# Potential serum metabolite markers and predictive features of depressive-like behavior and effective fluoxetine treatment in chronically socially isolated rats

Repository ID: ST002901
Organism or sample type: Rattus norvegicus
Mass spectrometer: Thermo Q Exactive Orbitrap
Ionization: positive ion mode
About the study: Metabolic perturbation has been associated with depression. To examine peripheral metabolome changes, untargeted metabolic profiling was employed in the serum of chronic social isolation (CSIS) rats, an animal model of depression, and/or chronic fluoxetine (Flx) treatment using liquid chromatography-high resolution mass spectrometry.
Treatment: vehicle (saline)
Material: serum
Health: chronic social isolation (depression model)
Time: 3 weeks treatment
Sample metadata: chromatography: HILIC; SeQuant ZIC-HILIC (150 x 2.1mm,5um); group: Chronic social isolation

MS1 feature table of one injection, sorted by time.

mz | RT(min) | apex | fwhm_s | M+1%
102.1276 | 10.65 | 1.9e5 | 30 | -
66.0339 | 10.65 | 1.3e5 | 378 | -
213.1229 | 10.65 | 1.2e5 | 23 | -
88.1118 | 10.65 | 9.0e4 | 79 | -
162.1293 | 10.70 | 5.6e5 | 16 | -
162.0805 | 10.70 | 3.8e5 | 16 | -
166.0857 | 10.70 | 2.5e5 | 62 | -
219.1337 | 10.70 | 1.9e5 | 16 | -
137.1007 | 10.70 | 6.2e4 | 30 | -
103.0388 | 10.76 | 1.4e6 | 13 | -
102.0912 | 10.76 | 1.3e6 | 16 | -
144.0650 | 10.76 | 3.6e5 | 16 | -
60.0808 | 10.76 | 3.1e5 | 16 | -
60.0803 | 10.76 | 2.4e5 | 16 | -
100.1115 | 10.76 | 2.4e5 | 13 | -
284.0286 | 10.81 | 8.2e5 | 13 | -
140.9946 | 10.81 | 6.6e5 | 13 | -
166.9504 | 10.81 | 4.5e5 | 13 | -
274.8726 | 10.81 | 4.4e5 | 13 | -
451.9509 | 10.81 | 3.0e5 | 16 | -
112.8955 | 10.81 | 2.7e5 | 20 | -
190.9115 | 10.81 | 2.4e5 | 13 | -
212.9555 | 10.81 | 2.2e5 | 20 | -
442.7952 | 10.81 | 1.8e5 | 13 | -
526.7559 | 10.81 | 1.6e5 | 16 | -
83.0680 | 10.81 | 9.8e4 | 33 | -
67.0291 | 10.81 | 6.9e4 | 56 | -
61.0398 | 10.87 | 5.2e5 | 13 | -
162.0929 | 10.87 | 2.7e5 | 10 | -
80.9866 | 10.87 | 1.8e5 | 13 | -
358.8335 | 10.87 | 1.3e5 | 16 | -
534.2938 | 10.87 | 1.2e5 | 20 | -
79.0416 | 10.87 | 9.0e4 | 118 | -
247.1394 | 10.92 | 1.5e6 | 10 | -
103.0864 | 10.92 | 2.1e5 | 10 | -
233.0781 | 10.92 | 1.8e5 | 26 | -
106.9503 | 10.92 | 1.2e5 | 20 | -
189.1229 | 10.98 | 1.6e6 | 13 | -
195.0526 | 10.98 | 9.5e5 | 10 | -
156.0419 | 10.98 | 9.1e5 | 39 | -
134.0810 | 10.98 | 3.3e5 | 13 | -
224.0111 | 10.98 | 1.2e5 | 20 | -
126.0912 | 10.98 | 7.7e4 | 16 | -
200.2368 | 10.98 | 6.8e4 | 16 | -
155.1177 | 10.98 | 5.7e4 | 23 | -
138.0911 | 10.98 | 4.5e4 | 13 | -
83.0725 | 10.98 | 3.0e4 | 26 | -
144.9819 | 11.03 | 1.1e6 | 26 | -
182.9848 | 11.03 | 9.0e5 | 20 | -
141.1132 | 11.03 | 8.4e5 | 23 | 7
146.9801 | 11.03 | 5.1e5 | 23 | -
130.1589 | 11.03 | 4.6e5 | 42 | 12
125.0150 | 11.03 | 4.5e5 | 56 | -
197.0004 | 11.03 | 2.0e5 | 16 | -
158.0942 | 11.03 | 1.7e5 | 16 | -
220.0881 | 11.03 | 1.6e5 | 23 | -
230.1515 | 11.03 | 1.5e5 | 13 | -
142.0859 | 11.03 | 1.2e5 | 23 | -
69.0447 | 11.03 | 9.2e4 | 66 | -
180.0212 | 11.03 | 9.1e4 | 13 | -
240.1052 | 11.03 | 8.6e4 | 26 | -
208.0599 | 11.03 | 8.4e4 | 33 | -
118.0650 | 11.03 | 6.7e4 | 20 | -
204.1226 | 11.03 | 6.6e4 | 23 | -
380.2545 | 11.03 | 6.4e4 | 20 | -
146.1650 | 11.03 | 5.9e4 | 16 | -
163.0976 | 11.03 | 5.8e4 | 13 | -
181.9879 | 11.03 | 5.1e4 | 20 | -
142.1225 | 11.03 | 4.8e4 | 23 | -
84.0573 | 11.09 | 6.5e5 | 138 | -
88.0755 | 11.09 | 5.7e5 | 36 | -
129.0657 | 11.09 | 2.6e5 | 10 | -
195.1222 | 11.09 | 1.5e5 | 29 | -
278.1232 | 11.09 | 1.1e5 | 20 | -
116.1067 | 11.09 | 6.7e4 | 23 | -
238.0862 | 11.09 | 6.0e4 | 20 | -
151.0961 | 11.09 | 5.7e4 | 23 | -
136.0754 | 11.09 | 5.3e4 | 23 | -
122.0962 | 11.09 | 4.8e4 | 20 | -
83.0403 | 11.09 | 4.5e4 | 16 | -
212.1487 | 11.09 | 4.4e4 | 13 | -
103.9550 | 11.09 | 3.4e4 | 13 | -
126.0263 | 11.14 | 1.2e6 | 10 | -
148.0965 | 11.14 | 8.0e5 | 13 | -
171.0760 | 11.14 | 8.0e5 | 16 | -
198.0870 | 11.14 | 6.7e5 | 13 | -
163.9774 | 11.14 | 6.5e5 | 13 | -
130.0495 | 11.14 | 3.4e5 | 16 | -
442.1696 | 11.14 | 2.6e5 | 10 | -
173.0918 | 11.14 | 2.5e5 | 13 | -
89.0708 | 11.14 | 1.6e5 | 13 | -
72.0443 | 11.14 | 9.2e4 | 26 | -
215.1385 | 11.14 | 8.9e4 | 26 | -
180.0864 | 11.14 | 7.4e4 | 23 | -
139.9874 | 11.14 | 6.1e4 | 16 | -
118.0896 | 11.14 | 5.7e4 | 23 | -
83.0712 | 11.14 | 3.7e4 | 16 | -
127.0211 | 11.20 | 1.6e6 | 10 | -
151.0533 | 11.20 | 1.5e6 | 13 | -
212.1025 | 11.20 | 1.3e6 | 13 | -
